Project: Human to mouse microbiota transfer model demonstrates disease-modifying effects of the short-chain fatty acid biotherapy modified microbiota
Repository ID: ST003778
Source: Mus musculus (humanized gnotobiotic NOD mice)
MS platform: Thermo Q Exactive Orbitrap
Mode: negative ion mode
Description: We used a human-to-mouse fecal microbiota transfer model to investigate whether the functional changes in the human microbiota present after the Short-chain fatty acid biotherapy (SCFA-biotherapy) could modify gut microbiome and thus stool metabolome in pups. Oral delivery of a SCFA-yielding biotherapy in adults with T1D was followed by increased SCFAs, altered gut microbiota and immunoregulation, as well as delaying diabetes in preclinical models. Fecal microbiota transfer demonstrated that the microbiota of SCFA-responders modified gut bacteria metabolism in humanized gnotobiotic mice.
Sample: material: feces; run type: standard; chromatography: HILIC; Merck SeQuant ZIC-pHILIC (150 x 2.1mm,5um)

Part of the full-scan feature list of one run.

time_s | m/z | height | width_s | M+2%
557 | 110.9756 | 4.6e6 | 13 | 5
557 | 190.0369 | 1.9e6 | 28 | -
558 | 261.0879 | 3.6e5 | 19 | -
560 | 142.0509 | 3.9e6 | 14 | 1
576 | 416.8415 | 3.0e5 | 142 | -
581 | 146.9659 | 4.0e5 | 131 | -
595 | 165.0227 | 1.7e6 | 14 | 5
600 | 344.8771 | 2.6e5 | 73 | -
602 | 347.8856 | 4.7e5 | 77 | -
604 | 89.0244 | 2.3e6 | 13 | 1
608 | 291.8953 | 2.6e5 | 73 | -
609 | 101.0243 | 7.6e5 | 39 | -
617 | 141.0305 | 6.3e6 | 15 | 1
627 | 91.0400 | 7.7e5 | 13 | -
627 | 89.0243 | 2.6e5 | 7 | -
630 | 150.0171 | 5.1e5 | 12 | -
630 | 255.9814 | 2.7e5 | 13 | -
630 | 128.0352 | 1.4e7 | 13 | 1
630 | 190.0096 | 2.4e5 | 13 | -
635 | 824.7244 | 2.6e5 | 82 | -
651 | 290.1245 | 4.8e5 | 14 | -
651 | 267.0734 | 2.8e5 | 16 | -
652 | 202.1084 | 3.0e6 | 14 | 1
652 | 187.0849 | 3.6e5 | 13 | -
652 | 487.3053 | 1.2e6 | 27 | 34
652 | 103.0399 | 7.1e5 | 16 | -
661 | 129.0193 | 2.6e5 | 43 | -
665 | 177.0404 | 3.4e5 | 43 | -
670 | 784.1496 | 7.4e5 | 17 | 9
671 | 150.0559 | 7.0e5 | 17 | -
677 | 93.0451 | 4.1e5 | 13 | -
678 | 187.0975 | 3.4e6 | 13 | 1
688 | 101.9808 | 2.4e5 | 27 | -
692 | 146.9659 | 2.3e6 | 16 | -
692 | 240.0361 | 2.6e5 | 45 | -
695 | 236.0788 | 2.2e6 | 16 | -
696 | 258.0605 | 2.5e5 | 18 | -
699 | 283.0782 | 1.7e6 | 16 | 3
699 | 124.9913 | 5.9e6 | 14 | 5
700 | 220.0826 | 2.9e5 | 22 | -
702 | 100.0403 | 2.8e5 | 20 | -
705 | 256.0593 | 2.5e5 | 21 | -
721 | 206.9498 | 9.2e5 | 431 | -
721 | 312.9142 | 5.7e5 | 377 | -
721 | 98.9668 | 2.3e5 | 107 | -
725 | 228.9317 | 1.6e6 | 448 | -
728 | 367.8815 | 6.6e5 | 120 | -
734 | 132.8678 | 4.1e5 | 7 | -
734 | 134.8652 | 3.7e5 | 47 | -
739 | 334.8960 | 1.7e6 | 213 | -
739 | 612.7959 | 6.4e5 | 160 | -
740 | 294.9034 | 1.3e6 | 222 | -
740 | 135.0451 | 1.2e6 | 17 | -
740 | 347.8856 | 8.8e5 | 119 | -
740 | 179.0348 | 2.1e7 | 19 | 1
740 | 400.8675 | 2.3e6 | 203 | -
740 | 166.9573 | 9.0e5 | 206 | -
740 | 440.8599 | 7.0e5 | 202 | -
741 | 506.8316 | 6.6e5 | 184 | -
741 | 824.7244 | 4.4e5 | 152 | -
741 | 242.0306 | 3.7e5 | 18 | -
741 | 484.8500 | 3.2e5 | 201 | -
741 | 268.9243 | 2.5e5 | 238 | -
742 | 188.9392 | 1.6e6 | 404 | -
742 | 122.9675 | 1.4e6 | 269 | -
742 | 546.8227 | 2.6e5 | 174 | -
743 | 100.9855 | 6.9e6 | 385 | -
744 | 272.9217 | 2.4e5 | 411 | -
748 | 162.9600 | 9.5e5 | 397 | -
755 | 330.0608 | 7.7e5 | 23 | -
758 | 144.9754 | 3.5e6 | 365 | -
761 | 184.9679 | 1.8e6 | 338 | -
773 | 141.0669 | 3.2e6 | 14 | -
773 | 140.9781 | 8.2e5 | 328 | -
775 | 188.9054 | 3.1e5 | 21 | -
777 | 126.9049 | 2.5e6 | 21 | -
780 | 164.0577 | 8.6e5 | 18 | -
783 | 151.0611 | 2.5e6 | 14 | 1
783 | 383.1141 | 3.4e5 | 17 | -
784 | 98.9667 | 2.5e5 | 8 | -
794 | 417.8556 | 2.9e5 | 180 | -
798 | 450.8422 | 2.5e5 | 171 | -
802 | 397.8593 | 3.5e5 | 185 | -
806 | 364.8731 | 3.5e5 | 209 | -
809 | 283.0783 | 3.9e5 | 15 | -
809 | 256.0593 | 2.7e5 | 14 | -
815 | 160.0615 | 3.4e6 | 13 | 1
815 | 182.0434 | 3.8e5 | 13 | -
819 | 193.0716 | 2.5e5 | 15 | -
820 | 102.0559 | 7.7e5 | 9 | -
823 | 115.0036 | 8.4e5 | 14 | -
826 | 130.0509 | 8.6e5 | 17 | -
830 | 123.0451 | 1.3e6 | 17 | -
830 | 307.0336 | 7.2e5 | 20 | -
839 | 191.0196 | 5.3e5 | 19 | -
842 | 181.0717 | 3.7e6 | 14 | 1
842 | 217.0483 | 2.5e5 | 13 | 37
849 | 291.8953 | 4.9e5 | 245 | -
851 | 311.8916 | 3.2e5 | 228 | -
852 | 500.8159 | 3.4e5 | 244 | -
853 | 344.8771 | 5.0e5 | 226 | -
863 | 195.0509 | 1.9e6 | 18 | -
868 | 145.0506 | 3.5e6 | 14 | 1
869 | 434.8427 | 2.8e5 | 389 | -
872 | 96.9697 | 1.0e6 | 141 | -
875 | 98.9668 | 3.9e5 | 144 | -
876 | 165.0192 | 4.1e5 | 33 | -
877 | 394.8506 | 5.3e5 | 328 | -
879 | 171.0063 | 4.4e5 | 18 | -
892 | 306.0497 | 2.7e6 | 20 | -
892 | 96.9697 | 6.4e5 | 18 | -
896 | 193.0353 | 2.7e6 | 19 | 2
900 | 160.0615 | 5.1e5 | 14 | -
905 | 131.0349 | 4.3e6 | 13 | 1
910 | 142.9172 | 4.5e5 | 19 | -
911 | 140.9193 | 4.5e5 | 18 | -
911 | 531.2548 | 3.2e5 | 21 | 108
917 | 343.1244 | 6.1e5 | 14 | -
923 | 131.0461 | 4.1e5 | 15 | -
931 | 96.9697 | 6.5e5 | 199 | -
934 | 347.0397 | 1.4e6 | 17 | -
941 | 117.0193 | 1.5e6 | 13 | -
950 | 101.0240 | 9.7e5 | 13 | -
951 | 349.0515 | 2.8e5 | 12 | -
952 | 305.0877 | 1.4e7 | 12 | 3
952 | 487.3054 | 1.0e6 | 98 | 36
952 | 327.0698 | 3.8e5 | 12 | -
952 | 740.4950 | 3.1e5 | 20 | 10
953 | 152.0402 | 3.7e5 | 13 | -
963 | 286.0786 | 5.3e5 | 104 | -
965 | 350.8697 | 2.4e5 | 278 | -
979 | 204.9132 | 4.1e5 | 223 | -
989 | 310.8776 | 3.0e5 | 264 | -
994 | 160.9493 | 4.5e5 | 215 | -
994 | 410.8245 | 2.5e5 | 190 | -
1000 | 244.9057 | 2.9e5 | 228 | -
1009 | 116.9595 | 5.8e5 | 221 | -
1024 | 172.9578 | 7.2e5 | 215 | -
1040 | 235.9045 | 2.3e5 | 202 | -
1064 | 255.9008 | 2.4e5 | 236 | -
1067 | 262.9073 | 4.3e5 | 293 | -
1070 | 328.8789 | 5.4e5 | 330 | -
1071 | 222.9148 | 7.4e5 | 295 | -
1071 | 98.9668 | 2.4e5 | 37 | -
1074 | 149.0091 | 1.6e6 | 13 | 1
1093 | 288.8858 | 3.6e5 | 271 | -
1106 | 363.0346 | 7.6e5 | 16 | -
1109 | 96.9696 | 4.9e5 | 10 | -
1112 | 264.8987 | 2.4e5 | 133 | -
1116 | 96.9695 | 5.5e5 | 11 | -
1123 | 158.9345 | 7.3e5 | 68 | -
1124 | 216.9092 | 9.3e5 | 21 | -
1124 | 260.8730 | 6.4e5 | 30 | -
1124 | 98.9558 | 4.5e5 | 28 | -
1124 | 88.9879 | 3.2e5 | 14 | -
1124 | 174.9373 | 2.7e5 | 12 | -
1126 | 118.9419 | 1.9e6 | 38 | -
1126 | 238.8914 | 3.6e5 | 33 | -
1127 | 96.9600 | 8.6e6 | 27 | -
1127 | 194.9274 | 7.4e5 | 17 | -
1127 | 152.9175 | 5.4e5 | 39 | -
1128 | 380.8220 | 2.6e5 | 27 | -
1129 | 96.9695 | 5.3e5 | 18 | -
1131 | 258.8815 | 2.6e5 | 194 | -
1134 | 224.9062 | 5.2e5 | 110 | -
1134 | 192.9100 | 2.9e5 | 189 | -
1164 | 96.9696 | 5.6e5 | 58 | -
1167 | 514.3247 | 6.2e5 | 114 | -
1169 | 487.3054 | 4.1e5 | 134 | -
1184 | 228.9317 | 4.6e5 | 185 | -
1206 | 96.9696 | 5.4e5 | 10 | -
1213 | 394.8505 | 3.3e5 | 262 | -
1220 | 96.9696 | 6.3e5 | 4 | -
1228 | 96.9696 | 5.6e5 | 7 | -
1241 | 96.9696 | 6.0e5 | 16 | -
1247 | 96.9696 | 5.4e5 | 12 | -
1290 | 255.9008 | 3.6e5 | 242 | -
1292 | 222.9148 | 8.7e5 | 480 | -
1294 | 328.8790 | 4.6e5 | 479 | -
1294 | 194.9057 | 1.0e6 | 37 | -
1294 | 262.9073 | 4.3e5 | 479 | -
1295 | 235.9045 | 4.1e5 | 427 | -
1295 | 288.8864 | 4.0e5 | 349 | -
1295 | 338.8601 | 2.5e5 | 229 | -
1301 | 116.9285 | 1.8e6 | 38 | -
1302 | 134.8946 | 3.4e5 | 38 | -
1332 | 96.9696 | 6.9e5 | 64 | -
1337 | 96.9696 | 7.5e5 | 204 | -
1444 | 121.0407 | 3.3e5 | 54 | -
1534 | 96.9600 | 5.4e5 | 71 | -
1560 | 164.9393 | 3.3e5 | 266 | -
1569 | 252.8923 | 2.9e5 | 367 | -
1571 | 256.8902 | 4.4e5 | 361 | -
1575 | 322.8614 | 2.3e5 | 391 | -
1582 | 285.8782 | 2.8e5 | 381 | -
1584 | 134.9611 | 4.3e5 | 411 | -
1589 | 90.9713 | 3.2e6 | 439 | -
1589 | 156.9430 | 1.7e6 | 474 | -
1589 | 232.8959 | 3.0e5 | 349 | -
1596 | 190.9186 | 3.1e5 | 349 | -
